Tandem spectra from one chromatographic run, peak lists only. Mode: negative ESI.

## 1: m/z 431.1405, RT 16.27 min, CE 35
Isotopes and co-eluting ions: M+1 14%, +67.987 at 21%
341.111 100
160.962 22
178.911 8
280.890 3
262.838 3

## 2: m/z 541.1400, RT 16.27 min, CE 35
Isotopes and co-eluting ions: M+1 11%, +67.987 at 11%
503.216 100
504.191 55
425.084 30
340.999 27
160.942 21
505.246 20
383.161 19
442.845 13
178.993 12
426.106 11
220.988 11
342.060 10
280.915 7
444.003 7
384.198 6
262.873 5
281.955 5
198.928 4
385.202 3

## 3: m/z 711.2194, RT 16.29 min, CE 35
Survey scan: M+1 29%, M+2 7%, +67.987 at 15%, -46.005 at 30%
665.127 100
368.984 8
412.767 6
673.181 5
674.811 4
502.958 4
605.456 4
620.603 4
531.052 3
484.513 3

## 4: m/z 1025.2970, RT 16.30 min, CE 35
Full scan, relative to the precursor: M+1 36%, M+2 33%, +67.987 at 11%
989.291 100
827.068 45
485.215 41
647.273 35
665.030 35
767.110 29
869.390 28
911.111 20
545.255 15
605.025 15
707.376 7
503.009 5
749.133 5

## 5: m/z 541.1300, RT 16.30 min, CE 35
503.247 100
504.254 47
341.003 26
425.040 26
161.022 25
505.265 22
426.154 17
383.277 16
178.940 15
280.962 14
443.131 11
444.149 8
198.812 7
342.026 6
384.281 6
221.103 6
427.230 5

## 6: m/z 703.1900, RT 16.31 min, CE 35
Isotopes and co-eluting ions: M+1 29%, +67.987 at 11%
665.251 100
666.291 45
545.233 30
667.320 25
587.262 25
340.975 19
503.018 18
588.249 17
425.107 16
443.001 15
383.264 15
605.002 14
546.250 12
605.987 9
504.058 7
444.138 7
426.239 5
589.324 5
280.878 4
342.071 4
323.136 3

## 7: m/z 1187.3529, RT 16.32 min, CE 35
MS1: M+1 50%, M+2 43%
1151.270 100
826.934 35
988.992 26
383.056 9
503.312 8
869.462 7
665.062 6
910.964 6
767.359 5
1091.284 5
707.309 5
1025.601 5
1151.881 4
748.738 4
485.279 3
1031.386 3

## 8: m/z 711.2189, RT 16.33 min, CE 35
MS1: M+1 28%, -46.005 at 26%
665.323 100
664.630 22
369.098 9
621.187 6
443.095 5
596.409 5
605.130 5
549.249 4
692.621 4
598.980 4
363.177 3

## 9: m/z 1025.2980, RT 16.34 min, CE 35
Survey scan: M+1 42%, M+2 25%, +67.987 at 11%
989.238 100
827.013 49
485.184 49
647.265 36
869.366 28
911.185 26
767.023 21
665.113 17
749.201 13
545.254 12
707.273 8
971.135 7
928.922 7
503.006 6
383.310 6
605.114 4

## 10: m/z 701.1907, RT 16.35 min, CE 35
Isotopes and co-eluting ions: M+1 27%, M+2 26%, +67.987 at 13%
665.226 100
666.246 89
587.033 27
545.341 27
442.915 26
588.268 23
667.392 21
502.905 19
383.316 17
425.146 16
340.935 15
546.395 14
605.077 10
426.277 9
504.170 9
606.005 9
341.740 5
384.213 5
280.865 5
589.165 4
443.883 4
385.376 4

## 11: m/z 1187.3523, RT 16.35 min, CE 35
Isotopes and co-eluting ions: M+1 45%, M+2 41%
1151.297 100
827.057 34
1073.468 29
989.184 29
1031.369 20
485.288 20
809.381 17
664.960 17
929.160 15
707.279 13
1090.970 9
749.302 8
911.348 7
845.070 5
1025.464 5
1132.960 5
587.300 4
647.401 4
1167.189 4
869.229 4
503.098 4
1152.237 3

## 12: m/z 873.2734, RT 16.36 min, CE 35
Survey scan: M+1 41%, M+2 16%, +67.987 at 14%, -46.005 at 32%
827.168 100
369.242 69
633.166 64
853.306 62
783.167 57
837.439 53
663.113 47
750.369 36
309.219 32
720.857 21
710.611 16
368.369 13
725.879 13
379.217 12
605.224 12
775.247 10
501.187 9
555.146 8

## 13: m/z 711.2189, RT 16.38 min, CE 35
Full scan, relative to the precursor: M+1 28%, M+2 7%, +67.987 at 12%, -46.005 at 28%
665.228 100
368.964 15
503.020 14
675.103 8
501.295 8
664.558 7
621.257 6
605.459 5
545.260 4
620.608 4
538.739 3

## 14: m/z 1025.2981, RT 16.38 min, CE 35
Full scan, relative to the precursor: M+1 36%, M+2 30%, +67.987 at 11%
989.350 100
827.096 45
485.260 44
767.067 37
647.323 28
869.250 21
665.051 20
749.157 20
911.284 14
383.232 9
707.402 9
929.030 8
587.132 7
545.106 7
605.172 7
905.472 5
340.838 4

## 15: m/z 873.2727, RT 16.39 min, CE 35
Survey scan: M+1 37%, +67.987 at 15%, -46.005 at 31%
854.881 100
726.899 77
782.885 56
662.862 41
432.499 36
747.539 19
461.103 17
837.123 11
333.037 9
369.180 8
383.243 8

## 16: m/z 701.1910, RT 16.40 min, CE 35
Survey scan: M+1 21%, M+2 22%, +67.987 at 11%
665.260 100
666.253 66
587.147 25
667.239 24
442.903 20
588.187 20
502.993 20
545.245 19
546.293 17
425.070 16
605.008 15
340.985 15
444.027 10
383.172 10
606.089 8
503.953 8
341.976 8
589.203 7
541.155 5
426.012 3
547.418 3

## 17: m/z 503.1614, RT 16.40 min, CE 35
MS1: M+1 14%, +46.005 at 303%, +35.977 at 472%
323.107 100
457.095 14
340.995 9
466.975 9
160.937 8
442.938 7
485.085 7
262.804 5
220.994 5
337.021 5
245.133 4
369.732 3
377.337 3

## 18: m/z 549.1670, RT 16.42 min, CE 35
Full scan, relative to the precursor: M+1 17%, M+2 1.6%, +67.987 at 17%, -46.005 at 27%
503.085 100
340.937 12
443.007 9

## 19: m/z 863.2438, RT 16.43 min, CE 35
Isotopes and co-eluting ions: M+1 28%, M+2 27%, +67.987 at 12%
827.261 100
665.055 21
707.261 16
749.138 12
604.989 9
502.699 7
545.346 7
587.154 7
485.162 6
767.028 6
383.117 5
503.301 4
340.989 4

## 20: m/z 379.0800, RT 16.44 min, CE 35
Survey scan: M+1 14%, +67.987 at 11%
341.102 100
161.022 43
178.998 17
342.120 15
280.911 9
343.160 9
262.890 8
217.063 7
221.068 5
162.069 4
282.031 4
361.100 3
251.182 3

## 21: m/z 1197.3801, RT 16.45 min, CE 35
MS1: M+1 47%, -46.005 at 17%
873.394 100

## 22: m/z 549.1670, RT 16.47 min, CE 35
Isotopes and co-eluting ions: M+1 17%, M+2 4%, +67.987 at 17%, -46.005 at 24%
503.247 100
341.024 18
502.588 14
443.062 8

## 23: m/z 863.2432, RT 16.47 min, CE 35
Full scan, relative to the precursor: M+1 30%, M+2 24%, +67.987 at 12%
827.305 100
665.122 21
707.309 16
749.142 13
767.012 11
545.111 10
605.020 9
485.248 9
502.996 7
587.067 6
341.100 3

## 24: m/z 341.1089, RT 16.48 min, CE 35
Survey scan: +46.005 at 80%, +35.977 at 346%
178.929 100
160.940 22
118.988 19
142.983 17
283.085 15
112.944 14
225.028 13
131.047 8
304.860 7
323.137 7
100.889 6
280.982 6
148.889 4
250.817 4
272.995 4

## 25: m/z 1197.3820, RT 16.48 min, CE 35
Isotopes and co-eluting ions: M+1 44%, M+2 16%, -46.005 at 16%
1019.274 100
1158.597 61

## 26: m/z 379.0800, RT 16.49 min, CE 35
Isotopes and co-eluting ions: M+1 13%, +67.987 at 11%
341.153 100
160.999 42
342.110 28
178.997 20
262.962 10
343.066 9
280.935 9
217.124 6
220.914 5
361.032 4
161.926 3
289.047 3
259.160 3
143.027 3

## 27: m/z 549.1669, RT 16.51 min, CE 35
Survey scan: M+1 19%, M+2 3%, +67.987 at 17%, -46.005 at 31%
503.065 100
340.990 12
443.079 10

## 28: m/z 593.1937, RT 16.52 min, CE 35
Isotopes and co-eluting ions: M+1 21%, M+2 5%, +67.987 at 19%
503.199 100
341.031 31
442.535 14
425.182 9
443.192 9
280.943 9
556.892 7
473.162 7
383.172 4
251.129 4
179.032 4
484.974 3

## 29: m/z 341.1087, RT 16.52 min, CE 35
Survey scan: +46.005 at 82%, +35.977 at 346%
178.980 100
160.961 38
143.063 24
118.904 18
112.949 14
225.229 13
283.134 11
130.862 9
305.044 9
322.995 7
272.927 7
250.933 5
124.866 5
210.987 4
281.027 3

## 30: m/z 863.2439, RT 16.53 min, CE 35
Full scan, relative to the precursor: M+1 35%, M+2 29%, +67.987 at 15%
827.173 100
707.307 18
665.006 15
749.319 11
605.051 11
587.170 10
502.990 9
545.325 7
767.179 6
383.123 5
485.192 5

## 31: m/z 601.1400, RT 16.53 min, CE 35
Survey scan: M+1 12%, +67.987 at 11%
503.225 100
259.051 67
439.153 54
583.215 38
425.186 33
383.180 30
341.062 20
221.089 18
565.090 17
241.006 17
541.110 15
280.954 14
262.974 7
526.955 7
442.914 5
510.387 5
554.908 5
179.099 5
305.324 4
223.177 4
582.148 4
532.788 4

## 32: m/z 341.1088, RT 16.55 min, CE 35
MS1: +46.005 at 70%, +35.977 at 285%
178.977 100
160.994 28
143.008 28
112.942 18
225.097 12
118.899 12
283.101 11
305.068 9
130.948 8
251.100 6
323.142 5
213.008 5
280.903 4
273.021 4
228.864 3
294.927 3
148.951 3

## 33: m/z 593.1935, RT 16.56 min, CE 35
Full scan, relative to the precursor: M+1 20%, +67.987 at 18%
503.175 100
341.069 26
424.925 20
442.870 10
383.228 6
557.206 5
280.844 5
178.955 4
250.959 3

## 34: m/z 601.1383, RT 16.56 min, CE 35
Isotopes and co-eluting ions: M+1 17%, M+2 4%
503.169 100
258.999 67
425.106 45
583.227 44
340.947 35
383.237 33
565.271 20
221.055 20
439.216 17
554.912 16
262.746 15
241.081 15
541.311 13
510.958 9
563.089 9
280.949 8
179.058 7
305.154 7
402.909 7
477.117 6
442.835 6
346.971 6

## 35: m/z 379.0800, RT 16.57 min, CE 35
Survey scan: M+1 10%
341.122 100
160.911 35
342.117 18
178.993 17
343.189 13
280.937 12
217.100 6
262.846 5
251.088 4
180.080 4
360.943 4
221.063 4
143.050 3

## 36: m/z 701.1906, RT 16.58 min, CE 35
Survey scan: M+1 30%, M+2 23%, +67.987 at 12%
665.238 100
666.345 37
587.119 29
545.227 27
503.051 14
425.023 14
341.034 13
443.000 13
546.375 10
605.114 9
383.182 8
588.246 7
606.148 6
503.996 4

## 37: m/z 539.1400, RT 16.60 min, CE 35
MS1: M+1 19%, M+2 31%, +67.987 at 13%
503.212 100
425.059 37
340.961 26
160.998 17
442.953 14
383.281 13
178.979 10
280.964 9
221.089 8
262.924 5
196.902 4
478.979 3

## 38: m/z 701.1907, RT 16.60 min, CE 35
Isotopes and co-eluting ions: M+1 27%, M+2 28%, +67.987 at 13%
665.304 100
587.148 29
545.262 28
503.034 17
442.996 16
341.038 14
605.063 14
425.060 14
383.277 10

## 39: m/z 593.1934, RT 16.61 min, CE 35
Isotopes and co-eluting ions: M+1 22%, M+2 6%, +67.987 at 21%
503.138 100
341.008 23
425.163 17
443.073 17
557.046 8
280.846 7
383.299 6
473.084 5
484.898 4

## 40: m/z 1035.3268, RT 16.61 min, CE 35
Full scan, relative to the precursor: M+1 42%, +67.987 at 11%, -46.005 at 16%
365.360 100

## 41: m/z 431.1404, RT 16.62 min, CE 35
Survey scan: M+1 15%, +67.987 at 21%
341.123 100
161.036 22
179.009 7
280.816 4
262.965 3

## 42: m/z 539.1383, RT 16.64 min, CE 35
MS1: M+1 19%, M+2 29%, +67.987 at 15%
503.181 100
425.088 35
341.016 20
161.028 18
442.874 14
383.237 14
280.876 11
179.026 10
221.132 6
197.056 4
262.931 4

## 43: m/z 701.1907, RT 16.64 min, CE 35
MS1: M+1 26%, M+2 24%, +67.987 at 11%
665.251 100
587.224 33
545.230 25
605.110 15
502.972 15
443.077 13
341.049 13
425.005 11
383.229 10

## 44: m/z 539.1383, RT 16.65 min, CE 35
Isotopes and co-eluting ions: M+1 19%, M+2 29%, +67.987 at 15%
503.241 100
504.272 52
340.962 36
425.038 29
161.009 26
505.319 18
179.026 15
383.188 14
280.859 12
442.860 12
426.112 12
342.020 11
162.052 6
263.082 5
427.205 5
199.011 5
443.908 4
420.932 4
384.116 4
283.073 4
220.992 3

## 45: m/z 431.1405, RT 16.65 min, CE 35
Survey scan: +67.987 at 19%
341.183 100
161.047 19
178.966 7
281.004 6

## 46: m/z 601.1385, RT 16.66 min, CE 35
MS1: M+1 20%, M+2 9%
503.273 100
258.995 77
439.178 60
425.158 46
341.057 36
383.210 30
322.929 19
583.296 19
541.369 19
240.855 11
582.384 10
221.198 9
443.112 8
555.065 8
262.744 7
488.749 7
178.981 6
532.667 6
281.268 6
562.993 4
538.140 4
485.068 4

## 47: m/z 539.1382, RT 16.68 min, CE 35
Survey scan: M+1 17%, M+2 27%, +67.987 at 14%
503.307 100
425.168 35
340.934 21
160.975 19
383.261 17
179.025 11
443.209 9
280.836 9
197.039 8
220.996 6
263.100 3

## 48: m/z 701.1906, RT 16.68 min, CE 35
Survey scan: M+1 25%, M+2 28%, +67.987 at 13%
665.282 100
587.133 27
545.234 22
442.986 15
340.964 13
503.158 10
605.039 10
425.096 9
383.141 6

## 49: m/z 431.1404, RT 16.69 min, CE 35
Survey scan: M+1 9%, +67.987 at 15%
341.184 100
160.919 21
179.011 8
281.101 6
394.994 4

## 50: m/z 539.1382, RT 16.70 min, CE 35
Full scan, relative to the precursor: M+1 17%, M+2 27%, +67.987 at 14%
503.216 100
504.156 68
424.990 41
161.052 28
340.985 25
442.867 20
505.161 19
383.247 18
179.011 16
341.963 14
426.021 14
280.944 13
221.119 8
443.967 7
198.978 7
262.928 6
384.305 5
481.003 3

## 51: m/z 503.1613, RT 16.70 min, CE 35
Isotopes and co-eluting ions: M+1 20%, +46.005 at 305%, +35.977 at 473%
323.105 100
340.905 11
457.029 10
178.915 8
161.027 7
425.189 7
280.911 6
262.947 6
221.135 6
443.069 6
466.856 4
485.332 3
429.461 3
277.058 3

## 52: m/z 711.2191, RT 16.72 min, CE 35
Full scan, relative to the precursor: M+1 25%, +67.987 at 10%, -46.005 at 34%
665.226 100
369.056 17
503.044 12
675.040 10
545.184 8

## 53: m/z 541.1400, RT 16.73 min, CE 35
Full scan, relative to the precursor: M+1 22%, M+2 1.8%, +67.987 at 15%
503.220 100
424.906 37
504.227 34
383.211 22
160.991 21
442.900 18
340.984 17
426.116 14
505.346 13
179.009 10
220.990 7
342.057 6
199.008 6
280.806 6
443.838 6
427.166 5
162.042 4
450.973 4
263.014 3
384.178 3

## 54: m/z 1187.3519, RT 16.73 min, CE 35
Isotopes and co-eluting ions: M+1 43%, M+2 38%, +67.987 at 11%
1151.387 100
1031.411 17
767.095 15
989.128 12
827.047 12
485.315 10
929.175 9
665.030 8
1073.404 6
647.401 6
911.008 5
707.455 5

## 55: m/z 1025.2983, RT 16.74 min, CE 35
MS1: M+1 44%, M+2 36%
989.357 100
767.133 35
826.972 28
869.317 23
647.273 16
545.322 16
485.256 12
665.085 8
929.193 8
911.199 8
749.216 7
707.225 7
503.334 4

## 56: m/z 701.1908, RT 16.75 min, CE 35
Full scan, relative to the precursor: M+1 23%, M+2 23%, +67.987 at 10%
665.254 100
666.308 46
667.275 24
545.262 23
587.199 19
443.002 12
604.943 11
383.144 11
588.193 10
503.033 10
340.998 10
424.991 9
606.128 8
444.042 6
546.287 6
589.217 5
504.082 5
384.247 4
426.161 4

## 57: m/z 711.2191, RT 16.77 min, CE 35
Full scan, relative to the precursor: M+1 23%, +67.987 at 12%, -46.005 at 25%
665.176 100
368.999 19
501.048 7
502.436 4
545.272 4
605.251 4
503.292 4
674.839 4

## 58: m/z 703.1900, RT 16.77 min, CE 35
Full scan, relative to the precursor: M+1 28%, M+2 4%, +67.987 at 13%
665.241 100
666.226 45
587.145 24
545.221 23
667.186 19
443.111 17
425.070 11
546.169 11
588.193 11
383.181 10
340.992 9
605.070 8
503.115 7
444.135 6
426.143 5
605.901 4
504.085 3

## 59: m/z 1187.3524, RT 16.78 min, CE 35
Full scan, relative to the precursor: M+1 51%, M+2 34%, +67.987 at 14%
1151.394 100
485.157 15
665.157 14
1031.119 14
989.102 13
929.167 13
826.991 13
1150.790 12
1073.231 11
749.291 11
647.277 10
767.000 8
911.001 8
809.388 7
707.061 6

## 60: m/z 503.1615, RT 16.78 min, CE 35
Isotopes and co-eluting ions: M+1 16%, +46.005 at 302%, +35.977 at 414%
323.144 100
160.930 28
457.195 15
341.215 11
485.105 9
434.909 9
337.096 8
178.994 6
377.084 6
456.449 5
467.174 4
244.842 4
442.919 3
387.977 3
383.104 3
396.892 3
277.217 3

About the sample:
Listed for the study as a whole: food metagenome, blank sample
MS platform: LTQ-FT (Thermo Fisher Scientific)
Run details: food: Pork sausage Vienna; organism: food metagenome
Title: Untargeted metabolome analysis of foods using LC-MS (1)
